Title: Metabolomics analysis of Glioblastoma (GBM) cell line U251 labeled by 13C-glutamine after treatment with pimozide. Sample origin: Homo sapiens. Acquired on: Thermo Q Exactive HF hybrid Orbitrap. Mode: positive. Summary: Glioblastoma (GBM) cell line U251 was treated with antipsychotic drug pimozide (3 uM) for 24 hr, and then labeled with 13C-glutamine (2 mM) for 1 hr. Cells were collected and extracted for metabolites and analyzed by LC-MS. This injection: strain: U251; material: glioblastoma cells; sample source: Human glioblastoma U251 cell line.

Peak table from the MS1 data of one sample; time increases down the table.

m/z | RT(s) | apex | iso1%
253.179 | 1032 | 1.5e5 | -
274.201 | 1032 | 2.0e5 | -
279.156 | 1032 | 3.2e5 | 16
246.169 | 1033 | 1.8e5 | -
277.141 | 1034 | 2.7e5 | 15
413.178 | 1034 | 1.3e5 | 20
260.185 | 1036 | 4.3e5 | 15
155.085 | 1036 | 1.4e5 | -
254.174 | 1036 | 6.2e5 | 17
276.157 | 1036 | 2.0e5 | 18
271.202 | 1036 | 8.8e5 | 14
200.164 | 1036 | 4.0e5 | -
378.211 | 1037 | 1.3e5 | -
299.184 | 1037 | 1.8e5 | -
316.211 | 1038 | 1.5e5 | 19
321.166 | 1038 | 2.0e5 | 15
294.154 | 1038 | 1.6e5 | -
232.190 | 1038 | 3.2e5 | 14
334.185 | 1039 | 2.3e5 | -
214.180 | 1039 | 6.6e5 | 14
236.162 | 1039 | 3.6e5 | 14
193.122 | 1039 | 1.8e5 | -
151.111 | 1039 | 1.4e5 | -
228.159 | 1039 | 5.3e5 | 13
230.154 | 1040 | 1.9e5 | -
261.109 | 1040 | 1.6e5 | -
209.153 | 1041 | 2.1e5 | -
243.159 | 1041 | 1.8e5 | -
265.141 | 1041 | 2.8e5 | 13
455.225 | 1043 | 1.4e5 | 23
285.130 | 1043 | 1.3e5 | -
101.059 | 1043 | 1.9e5 | -
381.188 | 1043 | 1.6e5 | 16
280.175 | 1044 | 6.0e5 | -
353.193 | 1044 | 1.9e5 | -
442.336 | 1045 | 1.6e5 | -
115.111 | 1045 | 1.4e5 | -
191.164 | 1046 | 1.1e6 | 10
208.190 | 1046 | 1.4e5 | -
300.180 | 1046 | 6.1e5 | -
314.195 | 1046 | 1.4e5 | -
305.135 | 1046 | 1.6e5 | 16
223.132 | 1046 | 2.8e5 | -
221.153 | 1047 | 1.4e5 | -
239.164 | 1047 | 4.9e5 | 13
183.138 | 1047 | 1.5e5 | -
158.154 | 1047 | 4.4e5 | 11
327.141 | 1048 | 6.2e5 | 17
285.203 | 1048 | 3.6e5 | -
297.168 | 1049 | 2.3e5 | -
321.166 | 1049 | 1.4e5 | -
172.169 | 1050 | 2.6e5 | 11
241.143 | 1050 | 1.6e5 | -
322.185 | 1051 | 5.2e5 | -
286.164 | 1051 | 1.5e5 | -
187.126 | 1051 | 1.1e6 | 11
269.174 | 1051 | 2.3e5 | -
341.156 | 1051 | 1.9e5 | -
336.201 | 1051 | 1.9e5 | -
368.263 | 1052 | 4.8e5 | 19
267.158 | 1052 | 2.0e5 | -
272.185 | 1052 | 3.1e5 | 16
219.174 | 1053 | 1.2e6 | 16
351.177 | 1053 | 2.3e5 | -
325.199 | 1054 | 1.7e5 | 22
237.148 | 1054 | 3.9e5 | 14
396.222 | 1054 | 1.5e5 | -
401.178 | 1054 | 3.9e5 | 23
309.167 | 1055 | 1.7e5 | 17
304.175 | 1055 | 2.3e5 | 17
149.132 | 1056 | 1.4e5 | -
169.122 | 1056 | 2.4e5 | 13
225.184 | 1056 | 1.5e5 | -
369.187 | 1056 | 1.8e5 | -
265.177 | 1056 | 1.5e5 | -
459.221 | 1056 | 1.3e5 | -
185.153 | 1056 | 7.6e5 | -
167.143 | 1056 | 6.3e5 | 12
123.117 | 1056 | 2.6e5 | 11
202.180 | 1056 | 1.5e5 | -
475.216 | 1057 | 1.4e5 | 24
258.206 | 1057 | 2.3e5 | 15
207.136 | 1057 | 2.1e5 | -
239.127 | 1057 | 1.0e6 | 14
163.075 | 1057 | 7.2e5 | 11
218.154 | 1057 | 2.1e5 | -
235.180 | 1057 | 7.2e5 | 15
227.164 | 1058 | 2.3e5 | -
121.101 | 1059 | 9.0e5 | 9
139.111 | 1059 | 4.3e5 | 10
203.143 | 1059 | 2.8e5 | 16
199.180 | 1059 | 2.5e5 | -
181.122 | 1059 | 1.0e6 | 11
246.169 | 1059 | 2.3e5 | -
365.192 | 1059 | 1.6e5 | -
163.111 | 1059 | 1.8e5 | -
336.201 | 1060 | 1.5e5 | -
158.154 | 1060 | 1.2e6 | 10
222.169 | 1060 | 1.0e6 | -
227.125 | 1060 | 4.5e5 | 10
87.044 | 1060 | 9.0e5 | 5
271.190 | 1060 | 4.8e5 | -
288.216 | 1060 | 4.6e5 | 18
337.198 | 1061 | 1.4e5 | -
364.232 | 1061 | 1.3e5 | -
74.060 | 1061 | 3.4e5 | -
285.169 | 1063 | 2.6e5 | 13
380.227 | 1063 | 1.8e5 | 29
385.183 | 1063 | 4.6e5 | 18
237.147 | 1063 | 3.1e5 | -
307.096 | 1063 | 1.8e5 | 20
316.211 | 1064 | 1.7e5 | 21
293.172 | 1064 | 7.9e5 | 15
235.190 | 1064 | 1.7e5 | -
252.217 | 1064 | 1.3e5 | -
255.159 | 1064 | 3.7e5 | 10
277.141 | 1064 | 1.6e5 | -
149.023 | 1065 | 7.2e5 | 10
273.109 | 1065 | 1.5e5 | -
251.127 | 1065 | 6.3e5 | 17
223.096 | 1065 | 3.1e5 | 12
267.060 | 1065 | 2.9e5 | 13
242.174 | 1065 | 1.8e5 | 16
233.117 | 1065 | 1.9e5 | 15
223.169 | 1065 | 4.0e5 | -
311.146 | 1065 | 2.5e5 | 15
163.111 | 1066 | 2.5e5 | 12
228.232 | 1067 | 1.3e5 | -
343.294 | 1068 | 2.4e5 | 18
276.180 | 1068 | 1.6e5 | -
296.242 | 1069 | 2.0e5 | 20
272.184 | 1070 | 2.6e5 | 18
285.168 | 1070 | 2.2e5 | -
307.151 | 1070 | 1.8e5 | -
249.111 | 1071 | 1.6e5 | -
225.148 | 1071 | 2.2e5 | -
268.188 | 1071 | 2.1e5 | -
211.169 | 1071 | 2.6e5 | -
255.195 | 1072 | 2.2e5 | -
266.151 | 1072 | 2.7e5 | -
175.148 | 1072 | 1.7e5 | -
340.268 | 1072 | 3.5e5 | 18
193.158 | 1072 | 2.5e5 | -
339.177 | 1073 | 1.5e5 | -
99.044 | 1073 | 1.5e5 | -
243.099 | 1073 | 1.8e5 | -
281.208 | 1074 | 1.3e5 | -
109.101 | 1075 | 5.4e5 | 10
384.295 | 1075 | 1.5e5 | 22
275.204 | 1075 | 1.4e5 | -
217.179 | 1075 | 1.9e5 | -
274.201 | 1075 | 8.8e5 | -
292.175 | 1076 | 1.8e5 | -
257.174 | 1076 | 1.7e5 | -
272.185 | 1076 | 3.6e5 | 16
158.154 | 1077 | 6.1e5 | -
221.153 | 1077 | 8.2e5 | 16
163.111 | 1077 | 4.1e5 | -
279.093 | 1077 | 3.3e5 | 19
274.273 | 1077 | 3.7e5 | 18
309.209 | 1078 | 2.3e5 | -
297.181 | 1078 | 5.4e5 | 17
290.268 | 1079 | 2.7e5 | 21
281.173 | 1079 | 2.5e5 | 15
295.189 | 1079 | 2.2e5 | -
240.195 | 1080 | 2.0e5 | -
262.177 | 1080 | 1.3e5 | -
204.138 | 1080 | 3.5e5 | -
353.229 | 1081 | 1.7e5 | 22
254.211 | 1082 | 2.0e5 | 14
294.203 | 1082 | 1.7e5 | 15
223.063 | 1082 | 1.3e5 | -
272.221 | 1083 | 5.3e5 | 18
183.138 | 1084 | 2.0e5 | -
236.164 | 1084 | 1.2e6 | 14
92.037 | 1084 | 1.9e5 | -
281.136 | 1084 | 1.6e5 | -
159.151 | 1084 | 1.3e5 | -
197.117 | 1085 | 1.6e5 | -
310.200 | 1085 | 2.1e5 | 20
249.111 | 1086 | 2.3e5 | 19
332.182 | 1086 | 1.5e5 | -
300.179 | 1086 | 1.3e5 | -
338.217 | 1086 | 2.0e5 | -
426.305 | 1086 | 1.5e5 | 22
145.122 | 1087 | 5.7e5 | 10
127.111 | 1087 | 5.4e5 | 9
265.143 | 1087 | 1.7e5 | -
231.195 | 1087 | 6.7e5 | 12
69.045 | 1087 | 4.1e5 | -
253.177 | 1087 | 4.3e5 | 14
286.200 | 1087 | 2.6e5 | 18
300.216 | 1087 | 2.1e5 | 19
277.140 | 1087 | 6.2e5 | 15
141.091 | 1087 | 2.6e5 | 10
284.185 | 1087 | 1.8e5 | 18
299.122 | 1088 | 2.5e5 | -
74.060 | 1088 | 3.1e5 | -
181.122 | 1088 | 3.1e5 | 12
263.163 | 1089 | 7.4e5 | 17
251.163 | 1090 | 1.9e5 | 15
267.195 | 1091 | 3.4e5 | 14
318.190 | 1091 | 2.7e5 | -
282.206 | 1092 | 9.5e5 | 16
369.187 | 1092 | 1.6e5 | 23
186.221 | 1092 | 7.7e5 | -
199.169 | 1092 | 4.9e5 | 12
297.205 | 1095 | 1.3e5 | -
283.190 | 1095 | 3.6e5 | 13
250.209 | 1095 | 3.1e5 | -
173.153 | 1095 | 1.3e5 | -
241.179 | 1095 | 4.9e5 | 13
271.188 | 1095 | 3.3e5 | -
258.206 | 1095 | 2.3e5 | -
266.232 | 1096 | 5.8e5 | 15
313.236 | 1096 | 1.3e5 | -
342.190 | 1096 | 1.6e5 | 14
137.096 | 1096 | 2.2e5 | -
156.120 | 1096 | 1.6e5 | -
197.117 | 1097 | 4.1e5 | 14
233.174 | 1097 | 2.6e5 | 12
288.289 | 1097 | 1.4e5 | 19
346.221 | 1097 | 2.7e5 | 21
299.182 | 1099 | 8.9e5 | 15
277.200 | 1099 | 8.2e5 | 16
171.138 | 1099 | 7.6e5 | 10
325.199 | 1099 | 1.5e5 | 23
307.188 | 1101 | 1.5e5 | -
183.138 | 1102 | 2.2e5 | 13
184.169 | 1102 | 1.4e5 | -
267.194 | 1105 | 1.7e5 | 15
198.185 | 1106 | 2.3e5 | 13
230.174 | 1107 | 1.6e5 | -
274.201 | 1107 | 4.0e5 | -
253.179 | 1108 | 6.3e5 | 16
149.023 | 1109 | 4.7e5 | -
270.206 | 1109 | 1.4e5 | -
177.054 | 1109 | 3.1e5 | 12
223.096 | 1109 | 3.0e5 | 14
294.227 | 1109 | 3.7e5 | -
299.182 | 1109 | 2.8e5 | -
277.200 | 1109 | 1.7e5 | -
171.138 | 1109 | 1.6e5 | -
338.252 | 1111 | 2.0e5 | 24
217.122 | 1112 | 2.1e5 | 16
284.221 | 1112 | 1.4e5 | 19
237.148 | 1114 | 1.7e5 | 17
197.153 | 1115 | 6.9e5 | 13
121.101 | 1115 | 3.4e5 | 10
139.111 | 1115 | 2.5e5 | 9
179.143 | 1115 | 1.4e5 | -
225.185 | 1115 | 1.3e5 | -
329.004 | 1115 | 1.0e6 | 10
327.007 | 1116 | 1.1e6 | -
98.984 | 1116 | 1.3e5 | -
311.183 | 1118 | 2.7e5 | 19
249.148 | 1118 | 1.5e5 | -
209.153 | 1118 | 1.2e6 | 14
179.106 | 1118 | 2.8e5 | 13
196.169 | 1119 | 4.5e5 | 13
413.057 | 1119 | 3.0e5 | 11
277.177 | 1120 | 4.6e5 | 16
272.221 | 1121 | 9.8e5 | 18
108.517 | 1121 | 1.6e5 | -
237.184 | 1121 | 7.2e5 | 16
300.252 | 1121 | 2.4e5 | 20
324.216 | 1122 | 1.5e5 | 15
212.200 | 1122 | 1.4e5 | -
107.967 | 1122 | 1.4e5 | -
165.127 | 1122 | 1.4e5 | -
423.295 | 1123 | 3.0e5 | 30
367.171 | 1123 | 1.3e5 | -
407.300 | 1123 | 7.7e5 | 24
768.533 | 1123 | 5.1e5 | 46
184.985 | 1123 | 2.9e5 | -
405.284 | 1123 | 1.6e5 | 21
434.311 | 1123 | 4.1e5 | 26
74.096 | 1123 | 3.6e5 | -
139.988 | 1123 | 2.9e5 | -
210.185 | 1123 | 1.7e5 | -
98.446 | 1123 | 1.7e5 | -
98.194 | 1123 | 1.6e5 | -
200.996 | 1123 | 2.2e5 | -
362.216 | 1123 | 2.1e5 | -
414.214 | 1123 | 1.4e5 | -
175.985 | 1123 | 1.4e5 | -
228.195 | 1123 | 3.8e5 | 10
157.974 | 1123 | 2.7e5 | -
335.182 | 1123 | 1.5e5 | -
199.001 | 1123 | 5.6e5 | -
99.512 | 1123 | 2.5e5 | -
409.174 | 1124 | 7.9e5 | 21
387.192 | 1124 | 5.5e5 | 23
344.243 | 1124 | 1.8e5 | -
404.219 | 1124 | 3.1e5 | 28
309.205 | 1125 | 3.6e5 | -
269.209 | 1125 | 3.5e5 | -
270.315 | 1125 | 1.5e5 | 20
186.185 | 1125 | 2.4e5 | -
282.205 | 1125 | 1.6e5 | -
213.184 | 1126 | 8.8e5 | 15
230.211 | 1126 | 2.2e5 | 16
235.167 | 1126 | 1.7e5 | -
208.169 | 1126 | 1.9e5 | -
346.221 | 1126 | 2.3e5 | 20
92.037 | 1126 | 2.0e5 | -
318.278 | 1126 | 1.9e5 | -
311.182 | 1130 | 2.3e5 | 18
231.137 | 1130 | 1.9e5 | 14
432.236 | 1130 | 6.5e5 | 26
230.247 | 1130 | 5.7e5 | -
415.211 | 1130 | 2.5e5 | 27
437.192 | 1130 | 2.4e5 | 25
460.268 | 1130 | 1.8e5 | 32
113.059 | 1131 | 9.1e5 | 4
301.163 | 1131 | 8.5e5 | 16
323.145 | 1131 | 7.3e5 | 16
256.226 | 1131 | 1.6e5 | -
279.194 | 1131 | 1.8e5 | -
111.020 | 1132 | 2.4e5 | -
200.237 | 1134 | 2.4e5 | -
297.205 | 1137 | 1.7e5 | -
328.211 | 1138 | 1.6e5 | 19
113.096 | 1138 | 1.4e5 | -
219.195 | 1138 | 2.3e5 | 12
236.221 | 1138 | 1.3e5 | -
241.177 | 1138 | 3.5e5 | 13
320.182 | 1139 | 3.0e5 | 16
298.200 | 1139 | 1.4e5 | 19
335.218 | 1139 | 5.2e5 | 21
313.236 | 1139 | 2.6e5 | -
330.263 | 1139 | 1.7e5 | -
280.247 | 1140 | 3.0e5 | -
263.221 | 1140 | 2.1e5 | 12
253.179 | 1140 | 1.8e5 | -
225.184 | 1141 | 2.9e5 | 17
269.172 | 1141 | 5.1e5 | 14
308.243 | 1142 | 2.3e5 | -
313.198 | 1142 | 2.1e5 | 18
197.153 | 1142 | 2.2e5 | 12
307.224 | 1142 | 1.8e5 | -
267.231 | 1143 | 1.4e5 | -
251.164 | 1143 | 2.4e5 | -
332.279 | 1144 | 3.7e5 | 22
338.233 | 1144 | 1.9e5 | 17
326.195 | 1144 | 1.7e5 | -
198.185 | 1145 | 3.3e5 | 11
269.210 | 1145 | 1.4e5 | -
332.278 | 1148 | 5.1e5 | 21
337.234 | 1148 | 3.6e5 | -
383.167 | 1148 | 1.6e5 | 20
283.226 | 1149 | 2.3e5 | 14
265.216 | 1149 | 2.3e5 | 17
191.179 | 1149 | 4.0e5 | 16
272.258 | 1149 | 3.8e5 | 17
151.148 | 1149 | 1.5e5 | -
195.101 | 1149 | 3.3e5 | 13
316.247 | 1151 | 1.3e5 | 23
376.304 | 1151 | 2.4e5 | 23
298.200 | 1153 | 3.7e5 | 19
149.059 | 1154 | 1.8e5 | -
337.104 | 1155 | 8.1e5 | 19
332.148 | 1155 | 1.5e5 | 20
315.122 | 1155 | 1.3e5 | 24
298.346 | 1157 | 1.8e5 | -
237.148 | 1157 | 1.4e5 | -
200.201 | 1158 | 2.6e5 | -
307.188 | 1158 | 1.7e5 | -
302.232 | 1159 | 1.3e5 | 21
378.211 | 1159 | 1.9e5 | -
277.192 | 1159 | 1.3e5 | -
283.226 | 1162 | 2.1e5 | 16
214.216 | 1164 | 3.2e5 | 13
289.237 | 1166 | 2.1e5 | 16
145.122 | 1166 | 1.8e5 | 10
303.154 | 1166 | 1.8e5 | 18
228.268 | 1168 | 4.3e5 | 18
392.253 | 1168 | 2.7e5 | 30
409.280 | 1168 | 2.6e5 | 25
269.210 | 1168 | 1.5e5 | -
317.268 | 1168 | 2.6e5 | 18
269.163 | 1168 | 1.7e5 | 23
253.179 | 1169 | 2.0e5 | 12
251.127 | 1170 | 3.3e5 | 14
149.023 | 1171 | 3.0e5 | 8
496.339 | 1171 | 3.1e5 | 25
293.174 | 1172 | 1.3e5 | 17
332.330 | 1173 | 8.1e5 | -
255.193 | 1173 | 1.5e5 | 14
333.334 | 1173 | 2.0e5 | -
294.263 | 1174 | 2.0e5 | -
530.288 | 1174 | 1.5e5 | 27
241.216 | 1174 | 2.9e5 | 16
295.226 | 1175 | 3.9e5 | 17
309.205 | 1175 | 2.8e5 | -
533.206 | 1175 | 2.1e5 | 33
219.195 | 1177 | 5.4e5 | 12
236.221 | 1177 | 4.1e5 | 13
200.201 | 1177 | 1.1e6 | 13
325.200 | 1177 | 2.7e5 | 20
